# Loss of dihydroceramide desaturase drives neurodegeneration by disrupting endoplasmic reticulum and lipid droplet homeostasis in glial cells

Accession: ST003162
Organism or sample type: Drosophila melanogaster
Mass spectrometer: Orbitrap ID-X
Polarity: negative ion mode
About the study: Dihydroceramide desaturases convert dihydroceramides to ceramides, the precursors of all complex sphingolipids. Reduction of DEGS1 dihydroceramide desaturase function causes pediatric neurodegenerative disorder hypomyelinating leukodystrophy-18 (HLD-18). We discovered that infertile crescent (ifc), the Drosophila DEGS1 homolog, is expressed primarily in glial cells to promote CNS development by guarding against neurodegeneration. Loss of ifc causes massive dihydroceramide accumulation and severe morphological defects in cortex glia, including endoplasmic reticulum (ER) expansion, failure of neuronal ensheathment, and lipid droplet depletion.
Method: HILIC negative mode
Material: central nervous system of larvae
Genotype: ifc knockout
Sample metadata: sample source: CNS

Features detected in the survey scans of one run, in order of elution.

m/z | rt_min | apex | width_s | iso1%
171.067 | 3.79 | 4.9e3 | 13 | -
199.170 | 3.79 | 4.5e3 | 42 | -
129.056 | 3.79 | 4.2e3 | 65 | -
108.020 | 3.79 | 3.9e3 | 13 | -
288.988 | 3.79 | 3.5e3 | 16 | -
112.004 | 3.79 | 3.3e3 | 13 | -
154.947 | 3.79 | 3.2e3 | 7 | -
130.929 | 3.79 | 3.1e3 | 65 | -
215.056 | 3.79 | 2.6e3 | 50 | -
74.991 | 3.79 | 2.6e3 | 39 | -
129.092 | 3.79 | 2.6e3 | 20 | -
94.030 | 3.79 | 2.4e3 | 13 | -
81.046 | 3.79 | 2.4e3 | 11 | -
156.056 | 3.79 | 2.4e3 | 9 | -
229.072 | 3.79 | 2.4e3 | 55 | -
190.036 | 3.79 | 2.3e3 | 20 | -
110.036 | 3.79 | 2.2e3 | 20 | -
118.927 | 3.79 | 2.2e3 | 9 | -
122.025 | 3.79 | 2.2e3 | 20 | -
173.081 | 3.79 | 2.2e3 | 35 | -
201.113 | 3.79 | 2.2e3 | 44 | -
216.015 | 3.79 | 2.2e3 | 13 | -
270.977 | 3.79 | 2.1e3 | 13 | -
135.056 | 3.79 | 2.0e3 | 28 | -
281.015 | 3.79 | 2.0e3 | 13 | -
116.927 | 3.82 | 2.2e4 | 9 | -
99.019 | 3.82 | 6.1e3 | 31 | -
140.012 | 3.82 | 5.8e3 | 16 | -
308.048 | 3.82 | 5.7e3 | 46 | -
114.934 | 3.82 | 5.3e3 | 11 | -
129.018 | 3.82 | 4.6e3 | 24 | -
111.009 | 3.82 | 4.2e3 | 18 | -
168.050 | 3.82 | 4.2e3 | 11 | -
118.041 | 3.82 | 4.1e3 | 13 | -
131.035 | 3.82 | 3.4e3 | 37 | -
110.940 | 3.82 | 2.9e3 | 18 | -
205.072 | 3.82 | 2.8e3 | 7 | -
104.025 | 3.82 | 2.7e3 | 18 | -
96.985 | 3.82 | 2.5e3 | 26 | -
86.025 | 3.82 | 2.2e3 | 9 | -
135.030 | 3.85 | 2.0e4 | 6 | -
75.009 | 3.85 | 5.4e3 | 28 | -
92.022 | 3.85 | 5.0e3 | 16 | -
110.025 | 3.85 | 4.9e3 | 15 | -
100.986 | 3.85 | 3.9e3 | 11 | -
130.051 | 3.85 | 3.7e3 | 35 | -
142.041 | 3.85 | 3.6e3 | 22 | -
115.040 | 3.85 | 3.2e3 | 44 | -
215.093 | 3.85 | 2.7e3 | 42 | -
145.050 | 3.85 | 2.7e3 | 52 | -
308.058 | 3.85 | 2.6e3 | 33 | -
117.056 | 3.85 | 2.3e3 | 33 | -
76.970 | 3.88 | 1.7e4 | 15 | -
254.016 | 3.88 | 1.5e4 | 16 | -
255.229 | 3.88 | 1.5e4 | 18 | -
136.051 | 3.88 | 5.5e3 | 26 | -
101.024 | 3.88 | 5.2e3 | 15 | -
194.903 | 3.88 | 4.8e3 | 9 | -
105.046 | 3.88 | 4.0e3 | 20 | -
114.056 | 3.88 | 3.9e3 | 26 | -
148.051 | 3.88 | 3.7e3 | 26 | -
144.057 | 3.88 | 3.7e3 | 16 | -
93.019 | 3.88 | 3.5e3 | 42 | -
71.014 | 3.88 | 2.9e3 | 16 | -
129.038 | 3.88 | 2.7e3 | 28 | -
165.040 | 3.88 | 2.5e3 | 16 | -
87.003 | 3.88 | 2.1e3 | 33 | -
259.130 | 3.88 | 2.0e3 | 13 | -
166.052 | 3.91 | 1.9e4 | 24 | -
96.009 | 3.91 | 7.1e3 | 98 | -
133.041 | 3.91 | 4.8e3 | 11 | -
109.041 | 3.91 | 4.5e3 | 13 | -
166.051 | 3.91 | 3.8e3 | 17 | -
96.976 | 3.91 | 3.6e3 | 18 | -
101.061 | 3.91 | 3.5e3 | 18 | -
91.040 | 3.91 | 2.5e3 | 16 | -
139.007 | 3.94 | 8.5e3 | 24 | -
106.041 | 3.94 | 8.5e3 | 102 | -
143.035 | 3.94 | 5.3e3 | 46 | -
102.056 | 3.94 | 4.8e3 | 22 | -
118.942 | 3.94 | 2.9e3 | 13 | -
94.030 | 3.94 | 2.7e3 | 30 | -
111.056 | 3.94 | 2.2e3 | 9 | -
173.082 | 3.97 | 9.5e3 | 9 | -
108.020 | 3.97 | 4.4e3 | 11 | -
143.108 | 3.97 | 3.8e3 | 15 | -
269.249 | 3.97 | 2.8e3 | 48 | -
135.056 | 3.97 | 2.5e3 | 71 | -
132.030 | 3.97 | 2.2e3 | 7 | -
162.893 | 3.97 | 2.0e3 | 39 | -
173.495 | 4.00 | 6.3e3 | 44 | -
101.024 | 4.00 | 6.1e3 | 30 | -
168.050 | 4.00 | 4.9e3 | 24 | -
115.076 | 4.00 | 3.0e3 | 55 | -
148.040 | 4.03 | 6.5e3 | 18 | -
136.052 | 4.03 | 5.3e3 | 56 | -
171.139 | 4.03 | 4.0e3 | 26 | -
81.046 | 4.03 | 3.4e3 | 26 | -
99.045 | 4.03 | 2.6e3 | 26 | -
181.014 | 4.03 | 2.2e3 | 7 | -
113.036 | 4.06 | 1.9e4 | 182 | -
80.965 | 4.06 | 1.3e4 | 63 | -
195.906 | 4.06 | 8.9e3 | 24 | -
157.123 | 4.06 | 8.8e3 | 44 | 14
138.031 | 4.06 | 8.6e3 | 39 | -
109.041 | 4.06 | 6.5e3 | 45 | -
102.056 | 4.06 | 6.4e3 | 17 | -
116.072 | 4.06 | 6.3e3 | 22 | -
136.943 | 4.06 | 6.1e3 | 65 | -
133.041 | 4.06 | 6.0e3 | 39 | -
120.057 | 4.06 | 5.6e3 | 15 | -
171.067 | 4.06 | 4.9e3 | 22 | -
154.947 | 4.06 | 4.8e3 | 17 | -
125.900 | 4.06 | 4.7e3 | 31 | -
270.926 | 4.06 | 4.3e3 | 41 | -
142.041 | 4.06 | 4.0e3 | 28 | -
148.051 | 4.06 | 4.0e3 | 11 | -
241.218 | 4.06 | 3.5e3 | 83 | -
85.004 | 4.06 | 3.5e3 | 18 | -
158.036 | 4.06 | 3.4e3 | 22 | -
111.056 | 4.06 | 2.5e3 | 11 | -
145.051 | 4.06 | 2.5e3 | 48 | -
123.056 | 4.06 | 2.5e3 | 15 | -
146.046 | 4.06 | 2.4e3 | 9 | -
127.040 | 4.06 | 2.3e3 | 39 | -
252.915 | 4.06 | 2.3e3 | 24 | -
103.015 | 4.06 | 2.1e3 | 9 | -
86.025 | 4.06 | 2.0e3 | 39 | -
259.023 | 4.09 | 2.2e4 | 70 | 9
76.970 | 4.09 | 1.9e4 | 95 | -
96.977 | 4.09 | 1.2e4 | 114 | -
121.029 | 4.09 | 8.1e3 | 224 | -
139.007 | 4.09 | 6.3e3 | 19 | -
174.937 | 4.09 | 5.1e3 | 11 | -
172.958 | 4.09 | 4.6e3 | 26 | -
75.009 | 4.09 | 4.2e3 | 35 | -
160.025 | 4.09 | 3.7e3 | 26 | -
131.035 | 4.09 | 3.7e3 | 11 | -
198.954 | 4.09 | 3.6e3 | 20 | -
144.020 | 4.09 | 3.2e3 | 53 | -
71.014 | 4.09 | 3.2e3 | 11 | -
339.200 | 4.09 | 2.8e3 | 50 | -
162.031 | 4.09 | 2.8e3 | 13 | -
158.047 | 4.09 | 2.5e3 | 13 | -
174.956 | 4.09 | 2.4e3 | 11 | -
117.056 | 4.09 | 2.3e3 | 52 | -
257.013 | 4.09 | 2.1e3 | 7 | -
160.015 | 4.09 | 2.0e3 | 31 | -
147.030 | 4.12 | 2.1e4 | 83 | 7
325.185 | 4.12 | 5.3e3 | 111 | -
141.030 | 4.12 | 5.1e3 | 37 | -
105.046 | 4.12 | 3.7e3 | 11 | -
144.057 | 4.12 | 3.5e3 | 22 | -
73.029 | 4.12 | 3.2e3 | 7 | -
96.985 | 4.12 | 3.1e3 | 45 | -
159.066 | 4.12 | 2.6e3 | 17 | -
132.030 | 4.12 | 2.6e3 | 39 | -
100.926 | 4.12 | 2.4e3 | 26 | -
167.021 | 4.15 | 4.4e3 | 9 | -
165.030 | 4.15 | 3.8e3 | 24 | -
118.942 | 4.15 | 3.3e3 | 17 | -
127.051 | 4.15 | 2.7e3 | 35 | -
185.155 | 4.15 | 2.0e3 | 48 | -
103.004 | 4.18 | 5.5e3 | 9 | -
110.025 | 4.18 | 4.2e3 | 17 | -
174.956 | 4.18 | 2.8e3 | 13 | -
129.092 | 4.18 | 2.4e3 | 59 | -
91.029 | 4.22 | 1.1e4 | 15 | -
148.040 | 4.22 | 7.5e3 | 24 | -
111.020 | 4.22 | 6.0e3 | 11 | -
173.495 | 4.22 | 4.0e3 | 17 | -
85.004 | 4.22 | 3.3e3 | 9 | -
158.036 | 4.22 | 3.2e3 | 30 | -
199.001 | 4.22 | 2.8e3 | 9 | -
156.946 | 4.22 | 2.8e3 | 24 | -
117.030 | 4.22 | 2.5e3 | 15 | -
187.097 | 4.22 | 2.5e3 | 11 | -
154.087 | 4.22 | 2.2e3 | 9 | -
143.071 | 4.22 | 2.0e3 | 9 | -
131.046 | 4.22 | 2.0e3 | 37 | -
253.087 | 4.25 | 5.7e3 | 22 | -
111.056 | 4.25 | 3.9e3 | 28 | -
101.061 | 4.25 | 3.4e3 | 15 | -
95.979 | 4.25 | 3.4e3 | 111 | -
117.929 | 4.28 | 2.7e4 | 24 | -
132.020 | 4.28 | 5.6e3 | 22 | -
118.927 | 4.28 | 4.6e3 | 30 | -
114.056 | 4.28 | 4.1e3 | 17 | -
120.057 | 4.28 | 3.9e3 | 7 | -
196.903 | 4.28 | 2.3e3 | 9 | -
99.925 | 4.31 | 8.9e3 | 15 | -
87.045 | 4.31 | 5.7e3 | 19 | -
174.947 | 4.31 | 3.9e3 | 84 | -
316.890 | 4.31 | 2.3e3 | 17 | -
145.052 | 4.31 | 2.2e3 | 22 | -
272.884 | 4.34 | 1.8e4 | 19 | -
255.229 | 4.34 | 1.3e4 | 54 | -
118.927 | 4.34 | 6.9e3 | 11 | -
216.854 | 4.34 | 5.5e3 | 13 | -
100.926 | 4.34 | 3.9e3 | 11 | -
142.051 | 4.34 | 3.8e3 | 20 | -
273.883 | 4.34 | 3.2e3 | 19 | -
148.051 | 4.34 | 3.2e3 | 13 | -
85.004 | 4.34 | 3.0e3 | 17 | -
112.040 | 4.34 | 3.0e3 | 31 | -
98.967 | 4.34 | 3.0e3 | 26 | -
132.057 | 4.34 | 2.9e3 | 22 | -
99.045 | 4.34 | 2.7e3 | 24 | -
154.087 | 4.34 | 2.2e3 | 47 | -
146.046 | 4.34 | 2.2e3 | 13 | -
235.072 | 4.34 | 2.0e3 | 9 | -
134.036 | 4.34 | 2.0e3 | 28 | -
195.906 | 4.37 | 1.6e4 | 19 | 8
242.078 | 4.37 | 8.5e3 | 9 | -
169.098 | 4.37 | 7.2e3 | 9 | -
196.895 | 4.37 | 7.2e3 | 15 | -
136.892 | 4.37 | 6.4e3 | 20 | -
192.911 | 4.37 | 5.2e3 | 24 | -
155.046 | 4.37 | 3.3e3 | 19 | -
100.040 | 4.37 | 2.1e3 | 35 | -
274.881 | 4.37 | 2.0e3 | 17 | -
159.894 | 4.37 | 2.0e3 | 104 | -
245.043 | 4.40 | 2.2e4 | 9 | 6
117.927 | 4.40 | 4.9e3 | 20 | -
143.035 | 4.40 | 4.7e3 | 19 | -
289.033 | 4.40 | 4.6e3 | 44 | -
143.108 | 4.40 | 3.7e3 | 30 | -
122.036 | 4.40 | 3.5e3 | 13 | -
279.233 | 4.40 | 2.8e3 | 37 | -
117.046 | 4.40 | 2.4e3 | 17 | -
91.040 | 4.40 | 2.4e3 | 30 | -
127.051 | 4.40 | 2.3e3 | 13 | -
143.071 | 4.40 | 2.3e3 | 24 | -
112.040 | 4.40 | 2.2e3 | 13 | -
153.030 | 4.40 | 2.1e3 | 43 | -
140.012 | 4.43 | 7.7e3 | 73 | -
174.956 | 4.43 | 3.4e3 | 13 | -
144.975 | 4.43 | 2.9e3 | 48 | -
94.030 | 4.43 | 2.5e3 | 11 | -
196.904 | 4.43 | 2.1e3 | 17 | -
168.020 | 4.43 | 2.0e3 | 89 | -
203.080 | 4.46 | 1.4e4 | 6 | -
157.052 | 4.46 | 1.2e4 | 39 | -
111.020 | 4.46 | 6.3e3 | 20 | -
154.947 | 4.46 | 5.2e3 | 17 | -
102.056 | 4.46 | 4.7e3 | 13 | -
116.050 | 4.46 | 4.5e3 | 7 | -
155.046 | 4.46 | 3.5e3 | 22 | -
115.051 | 4.46 | 3.3e3 | 43 | -
100.926 | 4.46 | 3.0e3 | 9 | -
123.056 | 4.46 | 2.5e3 | 35 | -
225.065 | 4.46 | 2.3e3 | 7 | -
146.046 | 4.46 | 2.3e3 | 26 | -
174.017 | 4.49 | 6.5e3 | 7 | -
170.997 | 4.49 | 4.4e3 | 28 | -
102.020 | 4.49 | 4.3e3 | 9 | -
108.020 | 4.49 | 4.1e3 | 13 | -
165.040 | 4.49 | 3.2e3 | 9 | -
136.040 | 4.49 | 2.8e3 | 61 | -
101.061 | 4.49 | 2.8e3 | 15 | -
158.047 | 4.49 | 2.4e3 | 28 | -
133.052 | 4.49 | 2.2e3 | 35 | -
97.041 | 4.52 | 2.7e4 | 26 | -
99.926 | 4.52 | 2.3e4 | 48 | -
78.959 | 4.52 | 1.7e4 | 54 | -
110.025 | 4.52 | 3.9e3 | 26 | -
73.029 | 4.52 | 3.6e3 | 7 | -
198.954 | 4.52 | 3.4e3 | 11 | -
238.021 | 4.52 | 3.1e3 | 9 | -
115.076 | 4.52 | 2.7e3 | 26 | -
162.982 | 4.52 | 2.6e3 | 19 | -
93.035 | 4.52 | 2.5e3 | 9 | -
237.092 | 4.52 | 2.4e3 | 56 | -
274.950 | 4.52 | 2.3e3 | 7 | -
103.015 | 4.52 | 2.1e3 | 20 | -
175.022 | 4.56 | 2.3e4 | 7 | -
148.040 | 4.56 | 7.6e3 | 15 | -
132.929 | 4.56 | 5.3e3 | 7 | -
87.045 | 4.56 | 4.9e3 | 19 | -
120.996 | 4.56 | 4.8e3 | 28 | -
130.051 | 4.56 | 3.9e3 | 43 | -
196.065 | 4.56 | 3.8e3 | 7 | -
148.051 | 4.56 | 3.7e3 | 37 | -
125.900 | 4.56 | 3.7e3 | 22 | -
142.051 | 4.56 | 3.4e3 | 11 | -
115.004 | 4.56 | 3.0e3 | 15 | -
139.051 | 4.56 | 2.9e3 | 17 | -
382.022 | 4.56 | 2.4e3 | 7 | -
156.041 | 4.56 | 2.2e3 | 17 | -
265.020 | 4.56 | 2.0e3 | 7 | -
172.958 | 4.59 | 6.4e3 | 33 | -
116.070 | 4.59 | 6.2e3 | 7 | -
142.041 | 4.59 | 3.9e3 | 17 | -
108.020 | 4.59 | 3.3e3 | 7 | -
99.045 | 4.59 | 2.5e3 | 19 | -
154.947 | 4.62 | 6.3e3 | 19 | -
160.025 | 4.62 | 4.1e3 | 24 | -
115.040 | 4.62 | 2.6e3 | 11 | -
78.959 | 4.65 | 1.6e4 | 7 | -
135.945 | 4.65 | 6.5e3 | 17 | -
101.061 | 4.65 | 3.3e3 | 9 | -
93.035 | 4.65 | 3.0e3 | 7 | -
198.954 | 4.65 | 2.4e3 | 7 | -
122.907 | 4.68 | 9.1e3 | 9 | -
173.495 | 4.71 | 4.6e3 | 15 | -
98.956 | 4.71 | 3.7e3 | 9 | -
102.020 | 4.71 | 3.6e3 | 15 | -
159.066 | 4.71 | 3.1e3 | 17 | -
94.030 | 4.71 | 2.8e3 | 26 | -
784.155 | 4.71 | 2.6e3 | 9 | -
143.035 | 4.74 | 5.2e3 | 20 | -
118.041 | 4.74 | 3.9e3 | 15 | -
110.984 | 4.74 | 3.6e3 | 13 | -
113.024 | 4.74 | 3.2e3 | 9 | -
117.046 | 4.74 | 2.3e3 | 24 | -
146.036 | 4.74 | 2.0e3 | 15 | -
71.014 | 4.77 | 4.3e3 | 11 | -
174.957 | 4.77 | 4.0e3 | 20 | -
162.893 | 4.77 | 2.5e3 | 17 | -
88.988 | 4.80 | 2.5e4 | 59 | -
115.059 | 4.80 | 9.3e3 | 7 | -
179.056 | 4.80 | 7.1e3 | 9 | -
283.259 | 4.80 | 6.1e3 | 15 | -
88.987 | 4.80 | 5.3e3 | 33 | -
168.050 | 4.80 | 5.2e3 | 24 | -
125.900 | 4.80 | 4.9e3 | 13 | -
109.041 | 4.80 | 4.5e3 | 7 | -
137.035 | 4.80 | 3.9e3 | 24 | -
308.058 | 4.80 | 3.8e3 | 24 | -
115.040 | 4.80 | 3.4e3 | 13 | -
162.982 | 4.80 | 3.2e3 | 24 | -
111.056 | 4.80 | 3.1e3 | 22 | -
144.020 | 4.80 | 2.9e3 | 35 | -
85.004 | 4.80 | 2.7e3 | 19 | -
127.051 | 4.80 | 2.6e3 | 22 | -
124.040 | 4.80 | 2.2e3 | 7 | -
72.993 | 4.80 | 2.1e3 | 13 | -
282.034 | 4.80 | 2.0e3 | 7 | -
120.996 | 4.84 | 2.2e4 | 7 | -
110.985 | 4.84 | 1.4e4 | 9 | -
242.052 | 4.84 | 1.2e4 | 11 | -
139.005 | 4.84 | 1.2e4 | 7 | -
101.024 | 4.84 | 1.1e4 | 19 | -
143.035 | 4.84 | 1.1e4 | 15 | -
215.033 | 4.84 | 8.8e3 | 7 | -
134.047 | 4.84 | 8.8e3 | 45 | -
367.106 | 4.84 | 8.2e3 | 9 | -
138.031 | 4.84 | 7.9e3 | 41 | -
157.123 | 4.84 | 7.8e3 | 28 | -
361.007 | 4.84 | 7.4e3 | 15 | -
283.030 | 4.84 | 6.5e3 | 15 | -
196.065 | 4.84 | 6.4e3 | 6 | -
71.014 | 4.84 | 6.1e3 | 9 | -
159.031 | 4.84 | 6.1e3 | 175 | -
112.052 | 4.84 | 5.7e3 | 78 | -
132.020 | 4.84 | 5.1e3 | 24 | -
141.030 | 4.84 | 5.1e3 | 37 | -
133.041 | 4.84 | 5.1e3 | 17 | -
161.045 | 4.84 | 5.0e3 | 9 | -
118.051 | 4.84 | 4.7e3 | 13 | -
98.956 | 4.84 | 3.9e3 | 13 | -
108.020 | 4.84 | 3.7e3 | 13 | -
217.030 | 4.84 | 3.4e3 | 11 | -
174.041 | 4.84 | 3.4e3 | 22 | -
156.946 | 4.84 | 3.3e3 | 35 | -
156.041 | 4.84 | 3.2e3 | 20 | -
143.108 | 4.84 | 3.1e3 | 17 | -
152.039 | 4.84 | 3.0e3 | 11 | -
98.967 | 4.84 | 2.9e3 | 11 | -
158.036 | 4.84 | 2.8e3 | 17 | -
119.035 | 4.84 | 2.8e3 | 13 | -
91.040 | 4.84 | 2.7e3 | 28 | -
283.257 | 4.84 | 2.5e3 | 17 | -
277.033 | 4.84 | 2.4e3 | 9 | -
133.014 | 4.84 | 2.4e3 | 41 | -
132.030 | 4.84 | 2.2e3 | 17 | -
153.017 | 4.84 | 2.1e3 | 11 | -
78.959 | 4.87 | 2.1e4 | 47 | -
113.024 | 4.87 | 9.0e3 | 11 | -
87.045 | 4.87 | 5.0e3 | 47 | -
160.025 | 4.87 | 4.6e3 | 13 | -
135.045 | 4.87 | 4.3e3 | 60 | -
278.981 | 4.87 | 3.4e3 | 11 | -
73.029 | 4.87 | 2.9e3 | 7 | -
259.094 | 4.87 | 2.4e3 | 9 | -
114.936 | 4.90 | 1.9e4 | 15 | -
92.025 | 4.90 | 1.0e4 | 56 | -
116.934 | 4.90 | 8.7e3 | 71 | -
102.056 | 4.90 | 5.9e3 | 39 | -
170.997 | 4.90 | 5.4e3 | 39 | -
78.958 | 4.90 | 4.0e3 | 43 | -
102.020 | 4.90 | 4.0e3 | 15 | -
81.046 | 4.90 | 3.1e3 | 26 | -
157.036 | 4.90 | 2.5e3 | 7 | -
115.076 | 4.90 | 2.4e3 | 24 | -
111.020 | 4.93 | 6.1e3 | 32 | -
120.057 | 4.93 | 4.4e3 | 69 | -
142.041 | 4.93 | 3.6e3 | 37 | -
162.893 | 4.93 | 2.4e3 | 15 | -
122.025 | 4.93 | 2.2e3 | 47 | -
